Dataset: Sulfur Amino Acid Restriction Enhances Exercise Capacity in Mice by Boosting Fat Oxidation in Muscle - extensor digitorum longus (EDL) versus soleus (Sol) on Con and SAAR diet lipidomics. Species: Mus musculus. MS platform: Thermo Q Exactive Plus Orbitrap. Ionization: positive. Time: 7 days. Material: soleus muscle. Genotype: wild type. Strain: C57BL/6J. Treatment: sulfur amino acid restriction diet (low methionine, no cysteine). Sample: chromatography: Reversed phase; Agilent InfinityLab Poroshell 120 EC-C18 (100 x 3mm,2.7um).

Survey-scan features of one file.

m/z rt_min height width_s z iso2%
964.850 20.28 8.3e5 8 1 -
818.733 20.28 5.8e5 13 - -
313.273 20.28 4.6e5 6 - -
779.591 20.28 4.1e5 24 - -
730.652 20.28 4.1e5 13 - -
535.882 20.28 3.6e5 10 - -
537.534 20.28 3.1e5 14 - -
604.495 20.28 2.6e5 7 - -
984.874 20.30 1.2e6 7 - -
859.774 20.30 8.1e5 15 - -
770.746 20.30 2.7e5 11 - -
881.753 20.32 1.5e6 14 1 -
702.648 20.32 5.3e5 33 - -
861.776 20.32 4.5e5 10 - -
603.480 20.32 4.0e5 13 - -
948.858 20.35 1.5e6 13 1 21
875.979 20.35 1.2e6 18 - -
918.827 20.35 7.3e5 8 - -
875.965 20.37 1.4e6 15 - -
742.669 20.37 1.2e6 11 1 -
964.906 20.37 6.2e5 14 - -
990.867 20.37 5.7e5 10 1 -
860.777 20.37 4.5e5 11 - -
976.882 20.37 4.1e5 17 - -
878.638 20.39 9.0e5 11 1 -
867.763 20.39 2.3e5 8 - -
526.430 20.39 2.2e5 18 - -
575.502 20.42 1.1e6 14 - -
339.288 20.42 5.0e5 32 - -
801.762 20.42 3.4e5 25 - -
901.943 20.44 1.3e6 13 - -
885.790 20.44 1.1e6 13 1 30
975.876 20.44 8.6e5 22 - -
944.843 20.44 8.1e5 14 - -
982.860 20.44 4.3e5 14 - -
905.687 20.44 3.7e5 10 - -
940.830 20.46 8.6e5 18 - -
867.781 20.46 3.3e5 11 - -
884.801 20.46 2.9e5 10 - -
690.616 20.46 2.8e5 10 - -
705.631 20.46 2.3e5 7 - -
703.653 20.49 3.0e5 7 - -
565.518 20.49 2.2e5 8 - -
974.873 20.51 1.2e6 24 - -
629.549 20.51 7.4e5 11 1 -
904.680 20.51 7.2e5 13 - -
903.132 20.51 3.1e5 10 - -
563.612 20.51 2.9e5 13 - -
506.332 20.51 2.1e5 20 - -
601.518 20.53 1.5e6 13 1 -
808.774 20.53 8.7e5 8 1 -
958.842 20.53 7.4e5 11 1 -
832.883 20.53 2.6e5 19 - -
419.314 20.53 1.8e5 11 - -
882.790 20.56 1.4e6 11 1 -
978.846 20.56 1.2e6 15 1 -
666.617 20.56 1.1e6 10 1 -
591.534 20.56 4.5e5 11 - -
791.704 20.56 3.9e5 13 - -
792.706 20.56 3.8e5 10 - -
580.638 20.56 3.2e5 10 - -
912.804 20.56 3.1e5 8 - -
923.745 20.56 2.9e5 8 - -
993.857 20.56 2.7e5 10 - -
848.667 20.56 2.3e5 25 - -
667.598 20.56 1.9e5 11 - -
393.290 20.56 1.8e5 15 - -
906.789 20.56 1.8e5 6 - -
933.786 20.58 1.3e6 11 1 20
832.774 20.58 1.0e6 10 1 -
369.351 20.58 9.7e5 11 1 -
845.742 20.58 4.3e5 7 - -
927.924 20.58 2.8e5 11 - -
846.899 20.58 2.6e5 18 1 -
321.314 20.58 2.0e5 15 - -
650.004 20.58 1.9e5 8 - -
836.769 20.60 2.6e5 17 - -
785.678 20.60 2.5e5 11 - -
762.805 20.60 2.3e5 18 - -
797.740 20.60 2.1e5 10 - -
739.747 20.60 2.0e5 10 - -
742.717 20.60 1.8e5 7 - -
617.549 20.63 3.5e5 10 - -
895.772 20.63 3.0e5 7 - -
796.738 20.63 2.5e5 15 - -
595.940 20.63 1.7e5 11 - -
908.862 20.65 1.5e6 8 1 17
884.805 20.65 1.1e6 10 1 -
594.654 20.65 9.3e5 11 1 -
934.820 20.65 6.7e5 10 1 -
577.627 20.65 6.0e5 14 1 -
982.873 20.65 3.3e5 24 - -
924.858 20.65 2.4e5 6 - -
865.552 20.65 2.1e5 11 - -
551.503 20.67 1.1e6 10 1 -
857.755 20.67 5.5e5 8 1 -
921.788 20.67 4.0e5 7 1 -
895.852 20.67 3.1e5 8 - -
563.539 20.67 2.2e5 13 - -
910.818 20.70 1.1e6 11 1 -
